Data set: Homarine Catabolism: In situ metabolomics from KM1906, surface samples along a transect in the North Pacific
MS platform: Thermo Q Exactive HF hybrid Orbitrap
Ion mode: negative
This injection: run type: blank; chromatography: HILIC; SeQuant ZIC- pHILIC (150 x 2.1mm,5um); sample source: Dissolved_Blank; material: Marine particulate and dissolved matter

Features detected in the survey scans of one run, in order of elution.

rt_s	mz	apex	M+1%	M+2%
1196	166.062	1.5e5	-	-
1196	146.072	1.1e5	-	-
1196	67.029	9.6e4	-	-
1196	96.056	9.2e4	-	-
1196	161.083	8.4e4	-	-
1196	108.056	8.2e4	-	-
1196	191.093	5.9e4	-	-
1196	165.041	4.9e4	-	-
1196	177.042	4.8e4	-	-
1197	150.937	8.4e4	-	-
1197	96.984	7.8e4	-	-
1197	276.932	5.8e4	-	-
1197	134.960	5.3e4	-	-
1198	116.959	4.1e4	-	-
1199	186.078	1.5e5	-	-
1199	69.008	1.1e5	-	-
1199	414.846	6.7e4	-	-
1199	124.058	4.4e4	-	-
1201	174.962	5.1e4	-	-
1202	61.027	6.9e4	-	-
1203	146.097	8.8e4	-	-
1204	134.972	2.1e5	-	-
1204	61.036	7.9e4	-	-
1204	235.122	7.0e4	-	-
1205	87.008	7.7e4	-	-
1205	215.083	7.2e4	-	-
1205	233.924	6.7e4	-	-
1205	158.016	5.6e4	-	-
1205	87.019	4.3e4	-	-
1207	93.019	8.7e4	-	-
1207	135.056	7.0e4	-	-
1208	151.039	4.8e4	-	-
1209	171.139	9.1e4	-	-
1209	89.023	8.6e4	-	-
1209	112.998	8.2e4	-	-
1209	72.008	6.2e4	-	-
1209	146.035	1.3e5	-	-
1209	227.044	1.1e5	-	-
1209	202.074	7.1e4	-	-
1209	98.035	5.4e4	-	-
1209	93.017	5.3e4	-	-
1212	93.034	2.7e5	-	-
1212	87.044	2.4e5	-	-
1212	283.630	7.5e4	-	-
1212	112.039	6.7e4	-	-
1213	85.028	8.1e4	-	-
1214	117.018	7.3e4	-	-
1215	212.132	1.3e5	-	-
1216	212.241	1.3e5	-	-
1216	113.035	1.1e5	-	-
1216	94.029	1.0e5	-	-
1217	256.237	8.2e4	-	-
1217	358.881	7.5e4	-	-
1217	254.920	6.8e4	-	-
1217	102.055	6.1e4	-	-
1217	133.059	6.1e4	-	-
1217	124.038	4.7e4	-	-
1218	206.950	7.8e4	-	-
1219	146.035	1.0e5	-	-
1219	129.055	9.2e4	-	-
1219	63.961	5.1e4	-	-
1219	151.039	5.0e4	-	-
1221	165.078	7.8e4	-	-
1221	184.938	7.6e4	-	-
1221	260.874	7.5e4	-	-
1221	150.937	7.2e4	-	-
1221	72.992	7.2e4	-	-
1221	108.039	5.7e4	-	-
1222	199.170	9.7e4	-	-
1222	276.932	6.5e4	-	-
1222	77.968	5.4e4	-	-
1222	292.892	6.7e4	-	-
1223	179.057	7.1e4	-	-
1223	178.934	6.0e4	-	-
1224	131.036	3.5e5	-	-
1224	110.035	3.4e5	-	-
1224	61.018	3.2e5	-	-
1224	159.067	3.0e5	-	-
1224	107.024	2.9e5	-	-
1224	171.067	2.8e5	-	-
1224	130.040	2.7e5	-	-
1224	211.912	2.6e5	-	-
1224	118.040	2.5e5	-	-
1224	133.051	2.4e5	-	-
1224	108.019	2.3e5	-	-
1224	175.062	2.1e5	-	-
1224	162.067	2.1e5	-	-
1224	90.009	1.8e5	-	-
1224	177.078	1.8e5	-	-
1224	138.066	1.6e5	-	-
1224	119.024	1.5e5	-	-
1224	144.056	1.5e5	-	-
1224	190.073	1.3e5	-	-
1224	212.018	1.3e5	-	-
1224	212.241	1.3e5	-	-
1224	120.019	1.3e5	-	-
1224	133.040	1.2e5	-	-
1224	67.029	1.1e5	-	-
1224	118.941	8.3e4	-	-
1224	61.009	5.2e4	-	-
